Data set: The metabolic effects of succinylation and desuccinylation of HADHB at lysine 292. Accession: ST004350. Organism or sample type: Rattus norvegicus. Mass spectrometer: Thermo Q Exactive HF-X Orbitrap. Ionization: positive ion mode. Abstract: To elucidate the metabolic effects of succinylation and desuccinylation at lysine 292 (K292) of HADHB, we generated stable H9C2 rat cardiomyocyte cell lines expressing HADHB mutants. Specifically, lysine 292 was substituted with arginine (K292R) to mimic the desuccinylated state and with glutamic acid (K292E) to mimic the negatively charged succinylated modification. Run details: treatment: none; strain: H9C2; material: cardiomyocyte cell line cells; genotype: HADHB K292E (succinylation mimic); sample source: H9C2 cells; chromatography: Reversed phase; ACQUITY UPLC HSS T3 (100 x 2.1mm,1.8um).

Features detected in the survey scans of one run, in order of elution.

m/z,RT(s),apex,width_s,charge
100.0397,310,5.9e5,15,-
163.1477,311,4.5e6,4,-
181.1587,311,3.5e6,4,-
245.1743,311,3.1e6,5,-
209.1532,311,2.6e6,6,-
208.1694,311,2.5e6,4,-
124.1121,311,2.0e6,4,-
237.1484,311,2.0e6,6,-
227.1645,311,1.7e6,6,-
337.1901,311,1.7e6,5,-
341.1363,311,1.6e6,3,-
138.1276,311,1.5e6,5,-
173.1324,311,1.4e6,4,-
83.0665,311,1.4e6,12,-
381.2542,311,1.2e6,4,-
219.1380,311,1.2e6,7,-
156.1385,311,1.0e6,8,-
684.1981,311,9.4e5,33,-
282.1470,311,9.0e5,5,-
289.2484,311,8.9e5,3,-
93.0704,311,8.7e5,18,-
537.1658,311,8.2e5,62,-
203.1430,311,7.6e5,5,-
225.1486,311,6.3e5,15,-
113.0964,311,5.9e5,11,-
88.0794,311,5.7e5,5,-
188.1071,312,1.7e6,5,-
174.0915,312,1.2e6,4,-
197.1535,312,9.1e5,40,-
202.9943,312,7.0e5,29,-
215.1264,312,6.8e5,6,-
316.2115,312,6.7e5,3,-
123.0806,313,5.0e6,14,-
295.0212,313,2.3e6,5,-
83.0663,313,1.3e6,7,-
182.5993,313,1.2e6,4,-
187.0647,313,6.0e5,12,-
211.1696,313,5.7e5,7,-
171.1172,313,1.1e6,5,-
328.1761,313,9.4e5,26,-
759.5667,313,9.2e5,10,-
750.5354,313,8.9e5,11,-
81.0453,313,6.5e5,41,-
144.0811,313,4.6e5,4,-
193.1228,314,9.1e5,13,-
563.9124,314,7.9e5,5,-
592.2201,314,7.8e5,6,-
97.0401,314,7.8e5,39,-
701.5530,314,6.9e5,8,-
175.1119,314,6.7e5,6,-
260.1682,314,6.7e5,3,-
404.3628,314,5.9e5,6,-
200.0133,314,5.7e5,8,-
195.1379,315,6.7e6,7,1
216.1598,315,3.2e6,5,-
230.1751,315,2.7e6,5,-
137.0961,315,1.7e6,8,-
260.2583,315,7.1e5,5,-
183.1382,315,6.8e5,7,-
171.1016,315,6.5e5,4,-
98.9808,315,4.8e5,4,-
560.2441,316,3.0e6,4,-
114.0169,316,1.6e6,83,-
235.1310,316,1.5e6,7,-
340.1950,316,1.5e6,11,-
195.0649,316,2.8e6,9,-
294.1738,316,1.5e6,3,-
731.5993,317,1.2e6,14,-
274.0918,317,6.8e5,26,-
165.1276,317,5.3e5,6,-
219.1015,318,2.7e6,5,-
184.1694,318,2.5e6,4,-
563.7112,318,8.6e5,9,-
167.1432,318,6.6e5,11,-
230.2109,319,2.1e6,4,-
277.1275,319,1.3e6,4,-
180.1020,319,9.8e5,5,-
735.5665,320,1.2e6,11,-
796.6239,320,9.1e5,4,-
528.2379,321,4.3e6,4,-
453.3376,321,1.5e6,7,-
151.1482,321,9.7e5,5,-
302.3058,321,8.9e5,7,-
222.1123,321,7.1e5,6,-
233.6572,321,6.4e5,8,-
214.1800,322,7.1e6,9,1
292.1535,322,3.5e6,5,-
524.2082,322,2.3e6,4,-
823.4107,322,1.4e6,6,-
426.2828,322,1.2e6,13,-
147.0805,322,1.2e6,5,-
796.7465,322,1.1e6,5,-
796.4908,322,7.9e5,4,-
215.1640,322,6.9e5,8,-
293.1376,322,1.4e6,5,-
102.0666,322,7.7e5,56,-
236.1620,322,5.7e5,9,-
121.0649,322,5.3e5,8,-
261.1124,323,4.1e6,5,-
275.1275,323,1.9e6,4,-
306.1693,323,1.5e6,3,-
310.1641,323,1.4e6,6,-
286.9575,323,1.2e6,5,-
247.1330,323,1.1e6,5,-
284.9605,323,1.1e6,3,-
490.2582,323,9.1e5,7,-
243.1021,323,7.3e5,3,-
88.1127,323,5.9e5,12,-
720.5516,323,5.8e5,10,-
425.2785,324,4.0e6,10,-
267.1589,324,3.5e6,8,-
348.3110,324,2.7e6,6,-
233.1176,324,1.8e6,7,-
256.1911,324,9.8e5,4,-
243.2071,324,7.7e5,3,-
80.9484,324,7.7e5,33,-
161.1323,324,6.9e5,24,-
138.0549,324,6.0e5,4,-
197.1176,324,5.2e5,5,-
160.9840,324,4.9e5,7,-
163.0751,325,7.0e6,5,-
145.0648,325,3.6e6,6,-
135.0808,325,2.6e6,5,-
301.0102,325,2.2e6,4,-
83.0666,325,1.6e6,6,-
253.1800,325,1.1e6,32,-
259.2246,325,1.1e6,7,-
249.1483,325,8.7e5,19,-
269.1750,325,8.0e5,22,-
200.2378,325,5.8e5,8,-
133.0650,325,2.1e6,5,-
752.5598,325,9.6e5,8,-
217.9794,325,7.1e5,13,-
684.1982,325,5.8e5,10,-
180.1748,325,5.8e5,7,-
117.0704,325,5.7e5,7,-
276.2329,326,4.7e6,8,1
158.9864,326,3.4e6,98,-
761.5938,326,2.9e6,5,-
219.1014,326,2.3e6,6,-
177.1270,326,2.3e6,5,-
268.1533,326,1.8e6,4,-
239.1648,326,1.4e6,8,-
85.0290,326,5.5e5,8,-
240.0278,326,4.9e5,6,-
258.2216,327,4.8e6,9,-
230.1357,327,2.3e6,8,-
759.8369,327,1.9e6,11,-
217.1593,327,6.6e5,7,-
783.5712,327,6.4e5,5,-
966.7228,327,5.9e5,6,-
431.2054,328,9.4e5,13,-
113.0964,328,8.9e5,7,-
304.2852,328,8.7e5,4,-
459.2651,328,7.6e5,6,-
163.1243,328,4.8e5,5,-
359.2880,328,7.5e6,4,1
395.3087,328,2.1e6,4,-
224.0922,328,1.6e6,6,-
750.5468,328,1.6e6,11,-
511.2986,328,1.5e6,5,-
172.1697,328,6.7e5,8,-
702.5515,328,6.2e5,9,-
230.6372,329,7.2e5,8,-
218.9843,329,5.3e5,7,-
203.1428,329,4.9e5,5,-
168.1385,330,4.6e6,3,-
592.2203,330,1.8e6,4,-
450.3159,330,6.1e5,3,-
207.1748,331,9.0e5,6,-
572.2995,331,7.4e5,14,-
200.0042,331,7.2e5,8,-
690.5630,331,5.3e5,6,-
292.2067,331,3.6e6,11,-
354.2392,331,1.5e6,4,-
240.1964,332,2.0e6,3,-
258.2062,332,1.9e6,4,-
760.1282,332,1.6e6,4,-
225.1854,332,1.1e6,6,-
498.2821,332,1.1e6,13,-
213.1457,332,1.1e6,4,-
170.1541,332,8.1e5,5,-
785.5883,332,5.9e5,6,-
218.9436,332,5.5e5,10,-
190.0497,333,2.9e6,241,-
245.1165,333,2.0e6,5,-
263.1283,333,1.9e6,6,-
275.1273,333,1.4e6,3,-
167.1429,333,1.0e6,18,-
223.1695,333,9.9e5,11,-
185.1541,333,9.7e5,7,-
106.0654,333,8.2e5,40,-
126.0333,333,5.8e5,7,-
310.2164,334,6.5e6,8,1
479.1897,334,2.0e6,4,-
735.5765,334,1.2e6,13,-
136.0757,334,1.0e6,20,-
121.0285,334,1.0e6,10,-
182.0323,334,7.3e5,20,-
527.3197,334,7.2e5,8,-
